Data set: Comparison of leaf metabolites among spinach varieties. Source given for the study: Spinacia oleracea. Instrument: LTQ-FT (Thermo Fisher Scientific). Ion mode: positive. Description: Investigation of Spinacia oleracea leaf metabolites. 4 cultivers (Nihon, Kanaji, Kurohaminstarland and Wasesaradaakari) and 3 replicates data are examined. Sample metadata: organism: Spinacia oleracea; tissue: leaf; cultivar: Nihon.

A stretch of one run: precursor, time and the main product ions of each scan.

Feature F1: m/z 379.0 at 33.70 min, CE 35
{310.0, 0.322} / {311.0, 1.000}

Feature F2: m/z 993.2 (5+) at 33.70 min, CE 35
{700.7, 0.581} / {764.1, 0.148} / {764.7, 0.438} /
{821.0, 0.170} / {822.1, 0.130} / {830.7, 0.167} /
{892.6, 0.147} / {911.9, 0.219} / {918.2, 0.290} /
{944.9, 0.604} / {949.3, 0.388} / {1047.9, 0.160} /
{1048.5, 0.277} / {1049.4, 0.160} / {1065.1, 0.414} /
{1104.8, 1.000} / {1105.8, 0.165} / {1107.3, 0.409} /
{1144.6, 0.143} / {1145.3, 0.186} / {1182.7, 0.234} /
{1187.8, 0.218} / {1188.8, 0.181} / {1207.9, 0.156} /
{1236.1, 0.414} / {1274.0, 0.275} / {1376.7, 0.378} /
{1377.5, 0.213}

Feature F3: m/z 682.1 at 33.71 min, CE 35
{260.0, 0.028} / {261.1, 0.026} / {314.1, 0.183} /
{315.1, 0.165} / {329.1, 0.937} / {330.1, 1.000} /
{353.1, 0.036} / {354.1, 0.029}

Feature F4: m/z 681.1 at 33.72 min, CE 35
{260.1, 0.027} / {314.1, 0.169} / {329.1, 1.000} /
{353.0, 0.030}

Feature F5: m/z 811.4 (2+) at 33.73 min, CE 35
{308.2, 0.025} / {421.2, 0.023} / {456.2, 0.026} /
{666.2, 0.170} / {666.9, 0.033} / {679.8, 0.120} /
{680.5, 0.664} / {722.8, 0.141} / {723.5, 0.073} /
{727.8, 0.027} / {728.5, 0.050} / {736.7, 1.000} /
{737.5, 0.378} / {788.7, 0.236} / {793.3, 0.033} /
{794.1, 0.049} / {802.1, 0.026} / {994.4, 0.023} /
{995.5, 0.036} / {1065.5, 0.042} / {1066.4, 0.068} /
{1164.4, 0.068} / {1165.5, 0.210} / {1166.6, 0.072} /
{1221.6, 0.041} / {1222.5, 0.076} / {1223.5, 0.034}

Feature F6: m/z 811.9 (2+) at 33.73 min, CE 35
{308.2, 0.031} / {666.3, 0.091} / {667.0, 0.154} /
{680.2, 0.330} / {681.0, 0.720} / {682.1, 0.032} /
{723.3, 0.268} / {728.5, 0.112} / {736.7, 0.467} /
{737.3, 1.000} / {738.0, 0.295} / {788.9, 0.375} /
{794.1, 0.175} / {794.9, 0.036} / {802.7, 0.038} /
{995.5, 0.037} / {996.5, 0.043} / {1065.4, 0.035} /
{1066.5, 0.096} / {1067.5, 0.067} / {1164.4, 0.073} /
{1165.5, 0.160} / {1166.5, 0.220} / {1167.6, 0.053} /
{1222.5, 0.076} / {1223.5, 0.080} / {1224.6, 0.040} /
{1360.6, 0.028}

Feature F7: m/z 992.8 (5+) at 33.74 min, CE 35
{700.3, 0.355} / {700.9, 0.196} / {764.8, 0.572} /
{821.3, 0.518} / {877.9, 0.238} / {892.9, 0.186} /
{902.5, 0.178} / {911.9, 0.247} / {934.5, 0.252} /
{944.8, 0.403} / {945.5, 0.188} / {949.5, 0.563} /
{950.2, 0.184} / {1048.0, 0.319} / {1048.8, 1.000} /
{1064.7, 0.470} / {1065.5, 0.356} / {1104.9, 0.966} /
{1105.6, 0.273} / {1107.4, 0.670} / {1145.3, 0.402} /
{1189.2, 0.364} / {1236.1, 0.469} / {1274.0, 0.842} /
{1274.7, 0.270} / {1368.1, 0.213} / {1376.3, 0.341} /
{1377.2, 0.252}

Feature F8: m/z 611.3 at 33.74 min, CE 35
{195.0, 0.138} / {196.1, 0.083} / {197.2, 0.029} /
{224.2, 0.025} / {236.2, 0.063} / {237.1, 0.060} /
{238.3, 0.027} / {354.2, 0.025} / {365.2, 0.072} /
{366.2, 0.091} / {367.2, 0.120} / {368.1, 0.044} /
{369.1, 0.062} / {370.2, 0.093} / {397.2, 0.368} /
{398.3, 0.665} / {399.2, 0.814} / {415.3, 0.024} /
{436.0, 0.037} / {437.1, 0.100} / {438.2, 0.108} /
{448.3, 0.272} / {449.2, 0.701} / {450.1, 1.000} /
{578.3, 0.077} / {579.2, 0.478} / {593.2, 0.069} /
{594.2, 0.050}

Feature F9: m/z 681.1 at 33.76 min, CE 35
{260.1, 0.026} / {314.1, 0.156} / {329.1, 1.000} /
{353.2, 0.038}

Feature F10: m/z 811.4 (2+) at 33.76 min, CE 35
{665.7, 0.021} / {666.4, 0.109} / {680.2, 0.346} /
{680.8, 0.131} / {681.5, 0.021} / {722.8, 0.111} /
{723.5, 0.024} / {727.8, 0.029} / {728.5, 0.027} /
{736.9, 1.000} / {737.9, 0.045} / {788.5, 0.174} /
{793.6, 0.062} / {995.6, 0.021} / {1065.5, 0.036} /
{1066.4, 0.049} / {1067.3, 0.021} / {1164.6, 0.094} /
{1165.5, 0.126} / {1166.5, 0.043} / {1221.7, 0.031} /
{1222.6, 0.059} / {1223.7, 0.022}

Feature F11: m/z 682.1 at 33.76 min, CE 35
{260.1, 0.040} / {261.1, 0.029} / {314.1, 0.179} /
{315.1, 0.160} / {329.1, 1.000} / {330.1, 0.919} /
{353.0, 0.036} / {354.1, 0.036}

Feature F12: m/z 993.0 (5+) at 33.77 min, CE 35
{691.9, 0.153} / {700.5, 0.442} / {764.5, 0.519} /
{820.9, 0.515} / {830.7, 0.165} / {893.2, 0.229} /
{926.8, 0.236} / {949.2, 0.543} / {949.9, 0.187} /
{1011.3, 0.176} / {1017.5, 0.150} / {1048.1, 0.504} /
{1049.0, 0.386} / {1064.6, 0.155} / {1065.6, 0.154} /
{1104.8, 0.646} / {1107.4, 1.000} / {1145.2, 0.137} /
{1154.7, 0.193} / {1189.0, 0.242} / {1189.6, 0.218} /
{1236.0, 0.492} / {1245.8, 0.400} / {1274.1, 0.656} /
{1376.1, 0.348} / {1376.9, 0.257} / {1402.3, 0.190} /
{1424.0, 0.154}
